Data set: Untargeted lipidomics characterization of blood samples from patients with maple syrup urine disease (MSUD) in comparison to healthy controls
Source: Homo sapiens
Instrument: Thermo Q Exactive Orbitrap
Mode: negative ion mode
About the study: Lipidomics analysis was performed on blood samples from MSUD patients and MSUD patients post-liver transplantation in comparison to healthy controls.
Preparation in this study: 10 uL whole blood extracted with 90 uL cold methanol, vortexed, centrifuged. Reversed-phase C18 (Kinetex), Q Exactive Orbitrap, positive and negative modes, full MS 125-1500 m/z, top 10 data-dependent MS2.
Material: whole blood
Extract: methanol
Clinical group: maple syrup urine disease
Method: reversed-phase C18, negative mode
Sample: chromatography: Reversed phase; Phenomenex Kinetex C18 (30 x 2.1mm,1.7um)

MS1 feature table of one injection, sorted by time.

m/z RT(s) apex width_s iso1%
924.454 178 4.2e4 2 -
625.399 178 3.8e4 11 -
327.191 178 3.7e4 27 -
785.553 178 3.2e4 8 -
325.311 179 2.0e5 4 22
521.384 179 1.0e5 3 -
1126.053 179 1.0e5 3 -
257.103 179 7.8e4 41 -
227.128 179 4.7e4 39 -
701.594 179 4.6e4 7 70
255.247 179 3.2e4 8 -
240.059 179 3.0e4 4 -
611.384 179 3.0e4 11 -
183.065 179 2.5e4 29 -
885.669 180 1.8e5 8 46
792.518 180 1.5e5 4 50
806.535 180 1.4e5 3 43
766.503 180 1.1e5 3 52
771.518 180 9.6e4 3 -
736.609 180 9.5e4 4 -
387.026 180 9.2e4 12 -
509.362 180 8.6e4 16 41
742.539 180 8.1e4 2 -
810.565 180 7.7e4 3 60
984.635 180 7.6e4 3 80
305.023 180 7.6e4 9 -
739.584 180 7.5e4 2 -
469.029 180 6.3e4 2 -
716.523 180 6.2e4 3 -
520.393 180 6.1e4 12 -
539.326 180 5.5e4 20 -
351.327 180 5.1e4 5 -
561.489 180 4.6e4 7 -
536.408 180 4.4e4 8 -
726.508 180 4.2e4 6 -
212.129 180 3.9e4 22 -
271.119 180 3.8e4 25 -
173.117 180 3.7e4 58 -
551.032 180 3.7e4 12 -
225.025 180 2.9e4 9 -
159.102 180 2.6e4 18 -
245.139 180 2.2e4 15 -
772.516 180 1.9e5 4 -
869.555 180 1.8e5 4 -
768.519 180 1.4e5 2 -
887.684 180 1.4e5 6 58
736.523 180 1.2e5 3 -
507.478 180 8.0e4 6 -
287.994 180 4.7e4 27 -
221.081 180 3.7e4 27 -
958.517 182 8.7e4 4 -
740.522 182 7.4e4 6 -
221.121 182 2.8e4 16 -
202.885 183 1.6e5 3 -
659.467 183 9.6e4 5 -
437.290 183 5.3e4 7 -
152.995 183 4.5e4 6 -
892.518 184 1.7e5 4 66
848.487 184 1.4e5 4 73
737.567 184 8.2e4 5 -
625.469 184 6.2e4 7 -
225.118 184 5.2e4 9 -
849.548 184 1.6e5 6 -
674.532 184 1.5e5 3 -
298.156 184 1.4e5 6 -
908.501 184 1.2e5 4 -
770.533 184 7.8e4 8 -
354.346 184 6.7e4 5 -
221.066 184 5.1e4 17 -
183.011 184 5.1e4 9 -
1485.015 185 1.7e5 3 -
685.481 185 1.6e5 4 -
818.533 185 1.4e5 5 -
848.542 185 1.0e5 6 -
808.550 185 8.2e4 5 -
425.185 185 5.8e4 14 -
297.047 185 4.8e4 20 -
805.608 185 4.7e4 4 -
353.200 185 3.7e4 18 -
899.564 186 2.1e5 3 -
535.358 186 9.9e4 5 -
305.023 186 9.8e4 18 -
305.248 186 4.8e4 3 -
209.138 186 4.4e4 3 -
850.559 187 2.1e5 7 -
800.546 187 2.0e5 4 -
391.358 187 1.8e5 3 -
792.590 187 1.1e5 3 -
793.557 187 1.6e5 3 -
778.541 187 1.4e5 3 -
239.095 187 5.5e4 5 -
1415.063 188 8.4e4 7 -
391.316 188 5.3e4 5 -
749.512 189 2.0e5 5 -
851.565 189 1.5e5 6 -
467.410 191 2.0e5 7 -
661.518 191 2.0e5 9 -
293.179 191 1.9e5 6 -
173.044 191 1.6e5 9 -
810.564 191 1.5e5 5 -
